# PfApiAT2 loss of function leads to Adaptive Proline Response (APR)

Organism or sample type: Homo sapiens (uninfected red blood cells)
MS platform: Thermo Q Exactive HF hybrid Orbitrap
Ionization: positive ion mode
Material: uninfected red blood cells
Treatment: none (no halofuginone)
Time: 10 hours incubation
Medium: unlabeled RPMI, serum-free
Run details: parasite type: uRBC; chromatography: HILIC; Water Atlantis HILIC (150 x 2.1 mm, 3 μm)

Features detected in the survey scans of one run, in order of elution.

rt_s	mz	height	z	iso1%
116	357.143	5.8e5	-	-
116	518.493	4.5e5	1	47
116	144.982	4.1e5	-	-
116	267.112	3.9e5	-	-
116	242.102	3.8e5	-	-
116	170.081	3.3e5	-	-
116	485.166	3.0e5	-	-
116	239.127	2.4e5	-	-
116	703.706	4.9e5	1	64
116	486.159	3.3e5	-	-
116	415.210	3.5e5	-	-
116	492.477	2.5e5	-	-
117	164.107	5.2e5	-	-
117	340.356	1.1e6	1	32
117	136.021	9.3e5	-	-
117	275.257	8.5e5	1	24
117	376.296	5.0e5	-	-
117	724.526	4.8e5	-	-
118	75.074	7.8e5	-	-
118	75.185	3.2e5	-	-
118	303.304	2.8e5	-	-
118	321.315	2.5e6	1	22
118	409.174	2.2e6	1	22
118	244.190	7.9e5	1	17
118	84.584	6.7e5	-	-
118	339.323	4.7e5	-	-
118	237.184	4.1e5	-	-
118	261.242	3.6e5	-	-
118	208.169	2.6e5	-	-
118	226.180	1.0e6	1	16
118	356.279	3.9e5	-	-
118	324.325	3.4e5	1	35
118	381.263	2.4e5	-	-
118	312.325	1.1e6	1	26
118	647.643	9.5e5	-	-
118	673.659	5.8e5	1	47
118	319.298	3.6e5	-	-
118	409.161	3.5e5	-	-
118	358.308	3.0e5	-	-
119	387.179	1.8e6	1	27
119	247.226	6.0e5	-	-
119	74.096	6.5e5	-	-
119	404.206	6.3e5	1	29
119	253.179	4.2e5	-	-
119	134.071	3.3e5	-	-
119	290.159	3.1e5	-	-
119	365.110	2.6e5	-	-
119	217.158	2.5e5	-	-
119	105.070	2.4e5	-	-
119	478.197	1.9e6	1	29
119	325.118	1.4e6	1	20
119	271.107	8.6e5	1	19
119	542.249	5.5e5	1	34
119	648.649	3.8e5	-	-
119	500.179	3.1e5	1	34
120	99.044	3.1e5	-	-
120	308.294	5.3e5	1	19
120	235.169	3.7e5	-	-
120	619.612	2.9e5	-	-
120	215.127	2.6e5	-	-
120	376.318	2.0e6	1	23
120	329.149	1.4e6	1	18
120	192.138	9.4e5	1	16
120	364.341	5.2e5	1	25
120	419.144	2.6e5	-	-
120	157.086	2.4e5	-	-
120	595.255	5.5e5	1	38
120	347.315	4.4e5	-	-
120	233.211	2.6e5	-	-
120	621.628	2.4e5	1	45
121	374.302	3.7e5	1	25
121	191.164	3.1e5	-	-
121	448.186	5.8e5	1	30
121	395.363	4.2e5	1	26
121	224.091	2.6e6	1	13
121	212.201	1.2e6	1	14
121	333.299	5.7e5	-	-
121	359.159	5.5e5	1	23
121	350.326	5.2e5	-	-
121	287.139	5.1e5	1	21
121	399.394	3.1e5	-	-
121	263.237	2.9e5	-	-
121	345.144	1.8e6	-	-
121	308.258	7.8e5	1	27
121	152.070	7.3e5	-	-
121	184.097	7.3e5	-	-
121	228.232	6.5e5	-	-
121	327.133	4.2e5	-	-
121	565.566	3.4e5	1	39
121	100.076	3.2e5	-	-
121	340.320	2.7e5	-	-
121	173.153	2.4e5	-	-
122	361.175	2.0e6	1	25
122	254.247	2.4e5	-	-
122	249.206	1.1e6	1	12
122	496.244	2.4e5	-	-
122	319.284	2.2e6	1	19
122	336.310	1.5e6	1	21
122	169.086	8.6e5	-	-
122	393.165	6.1e5	1	23
122	278.247	6.0e5	1	19
122	180.065	5.9e5	-	-
123	326.305	9.2e5	1	22
123	537.535	6.3e5	-	-
123	285.123	5.1e5	-	-
123	113.060	4.0e5	-	-
123	403.149	3.9e5	-	-
123	151.096	3.8e5	-	-
123	227.127	3.8e5	-	-
123	414.320	3.1e5	-	-
123	421.160	2.6e5	-	-
123	331.165	2.6e5	-	-
123	110.060	2.5e5	-	-
123	271.153	2.3e5	-	-
123	166.086	2.5e6	1	10
123	627.244	1.0e6	1	41
123	400.305	1.0e6	1	28
123	307.246	8.2e5	-	-
123	394.352	7.5e5	-	-
123	165.091	4.4e5	-	-
123	179.106	4.2e5	-	-
123	308.279	3.6e5	-	-
123	703.295	3.3e5	1	54
123	343.164	2.9e5	-	-
123	283.153	2.9e5	-	-
123	643.238	2.8e5	1	46
123	223.169	2.7e5	-	-
123	305.268	2.6e5	-	-
123	689.280	2.5e5	-	-
123	213.112	2.4e5	-	-
123	125.060	2.4e5	-	-
123	631.275	2.3e6	1	36
123	123.081	1.9e6	-	-
123	367.208	1.2e6	1	21
123	599.249	6.5e5	1	47
123	200.201	6.1e5	-	-
123	371.123	5.9e5	-	-
123	673.284	5.7e5	1	41
123	250.177	5.7e5	-	-
123	225.148	5.4e5	-	-
123	233.174	5.2e5	-	-
123	111.081	4.7e5	-	-
123	408.367	4.5e5	-	-
123	480.176	4.0e5	-	-
123	125.096	4.0e5	-	-
123	659.270	3.7e5	-	-
123	207.138	3.2e5	-	-
123	277.237	3.0e5	-	-
123	235.190	2.5e5	-	-
123	347.159	1.6e6	1	21
123	183.101	1.2e6	-	-
123	613.264	1.1e6	1	48
123	370.331	1.0e6	1	19
123	494.192	7.1e5	1	31
123	340.247	6.9e5	-	-
123	350.305	5.6e5	1	35
123	482.228	5.4e5	-	-
123	268.227	5.3e5	-	-
123	139.075	4.8e5	-	-
123	389.133	4.8e5	-	-
123	324.289	4.6e5	-	-
123	366.299	4.5e5	-	-
123	464.181	4.2e5	-	-
123	172.169	3.8e5	-	-
123	346.147	3.7e5	-	-
123	581.238	3.4e5	-	-
123	482.192	3.3e5	-	-
123	279.093	3.1e5	-	-
123	209.117	2.9e5	-	-
123	317.149	2.7e5	-	-
123	165.127	2.7e5	-	-
123	452.181	2.7e5	-	-
123	310.222	2.5e5	-	-
123	99.081	2.4e5	-	-
123	466.197	2.4e5	-	-
124	198.185	2.6e6	1	14
124	256.227	2.4e6	1	17
124	175.148	2.1e6	1	16
124	362.253	1.9e6	1	18
124	198.076	1.9e6	-	-
124	183.078	1.6e6	-	-
124	312.253	1.4e6	1	19
124	391.149	1.2e6	1	26
124	381.203	1.2e6	1	23
124	198.052	1.1e6	-	-
124	184.133	1.0e6	-	-
124	197.153	1.0e6	-	-
124	331.128	9.6e5	1	18
124	154.086	9.5e5	-	-
124	109.101	9.3e5	-	-
124	101.060	9.3e5	-	-
124	195.138	9.1e5	-	-
124	372.346	8.9e5	1	28
124	267.159	7.7e5	1	17
124	368.315	7.6e5	1	31
124	242.175	7.4e5	-	-
124	496.208	7.2e5	1	33
124	380.336	7.0e5	1	23
124	313.118	6.7e5	-	-
124	210.112	6.6e5	-	-
